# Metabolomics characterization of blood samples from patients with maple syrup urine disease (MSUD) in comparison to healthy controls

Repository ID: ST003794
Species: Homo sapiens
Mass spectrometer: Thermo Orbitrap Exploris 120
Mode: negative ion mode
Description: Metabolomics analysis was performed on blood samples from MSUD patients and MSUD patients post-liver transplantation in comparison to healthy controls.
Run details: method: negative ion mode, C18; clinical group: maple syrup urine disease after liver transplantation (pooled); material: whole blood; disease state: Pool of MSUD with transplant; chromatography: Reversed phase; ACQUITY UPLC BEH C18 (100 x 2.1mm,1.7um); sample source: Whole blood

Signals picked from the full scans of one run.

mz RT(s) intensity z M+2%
437.3273 132 1.5e5 - -
695.4134 132 1.0e5 - -
709.4293 132 1.0e5 - -
804.6121 132 8.5e4 - -
355.2490 132 6.6e4 - -
748.5692 132 5.1e4 - -
397.2266 132 3.0e5 1 -
804.3993 132 1.5e5 1 -
669.2964 132 1.4e5 - -
810.5198 132 1.1e5 - -
446.2331 132 1.0e5 - -
205.1598 132 8.6e4 - -
423.1614 132 7.5e4 - -
431.2087 132 7.5e4 - -
96.0203 132 6.9e4 - -
764.5156 132 6.1e4 - -
128.9604 132 5.8e4 - -
509.2945 132 5.5e4 - -
505.3535 132 5.3e4 - -
483.3693 132 1.5e5 - -
431.1931 132 9.6e4 - -
657.4591 132 8.8e4 1 -
894.6230 132 7.1e4 1 -
355.2854 132 6.7e4 - -
457.2362 132 5.8e4 - -
389.1793 132 5.5e4 - -
410.1619 133 4.3e5 1 -
580.3394 133 2.9e5 1 -
438.2701 133 2.5e5 - -
337.1844 133 1.6e5 - -
626.3465 133 1.5e5 1 -
367.2854 133 8.8e4 - -
641.0908 133 6.5e4 - -
438.3307 133 5.3e4 - -
225.1860 133 3.6e5 1 -
451.3431 133 1.1e5 - -
650.1389 133 1.0e5 - -
323.1900 133 9.7e4 - -
437.2738 133 6.9e4 - -
670.3001 133 6.2e4 - -
672.1883 133 2.5e5 1 -
660.1679 133 1.9e5 1 -
441.2528 133 1.6e5 - -
677.1578 133 9.9e4 1 -
429.3334 133 6.7e4 - -
621.3047 133 6.4e4 - -
404.1047 133 5.1e4 - -
632.1728 134 3.6e5 1 -
429.3013 134 2.1e5 1 -
696.1654 134 1.8e5 1 -
509.3851 134 1.2e5 1 -
201.9575 134 1.2e5 - -
525.3799 134 1.1e5 1 -
485.2791 134 7.0e4 - -
791.1231 134 5.5e4 - -
836.4253 134 5.3e4 - -
74.9096 134 1.7e5 - -
371.3166 134 9.1e4 - -
430.3538 134 8.9e4 - -
644.1932 134 7.1e4 - -
668.1704 134 6.9e4 - -
526.3150 134 5.9e5 1 -
782.4979 134 1.5e5 - -
433.3287 134 1.3e5 - -
512.2993 134 1.2e5 - -
75.0211 134 5.7e4 - -
248.5817 134 5.1e4 - -
403.1949 134 1.9e5 1 -
424.2471 134 1.6e5 - -
507.3696 134 1.0e5 - -
233.0432 134 5.1e4 - -
80.9168 135 6.9e5 - -
325.2749 135 4.6e5 1 -
275.2017 135 1.6e5 - -
445.2244 135 7.4e4 - -
226.1278 135 6.0e4 - -
433.2359 135 5.4e4 - -
428.3382 135 5.4e4 - -
394.2631 135 3.3e5 - -
251.2017 135 1.9e5 - -
421.2031 135 1.7e5 - -
528.2735 135 1.4e5 - -
439.1253 135 8.6e4 - -
367.2160 135 6.9e4 - -
187.1340 135 5.9e4 - -
493.3538 135 5.6e4 - -
671.4748 135 5.6e4 - -
552.3309 135 5.8e5 1 -
452.2782 135 2.9e5 1 -
213.1860 135 2.6e5 - -
424.1776 135 2.0e5 1 -
588.3310 135 1.4e5 1 -
311.2592 135 1.4e5 - -
407.2419 135 1.1e5 - -
600.5041 135 1.1e5 - -
538.3153 135 1.0e5 - -
582.2815 135 9.9e4 - -
385.2382 135 8.3e4 - -
241.0565 135 6.8e4 - -
409.2960 135 6.0e4 - -
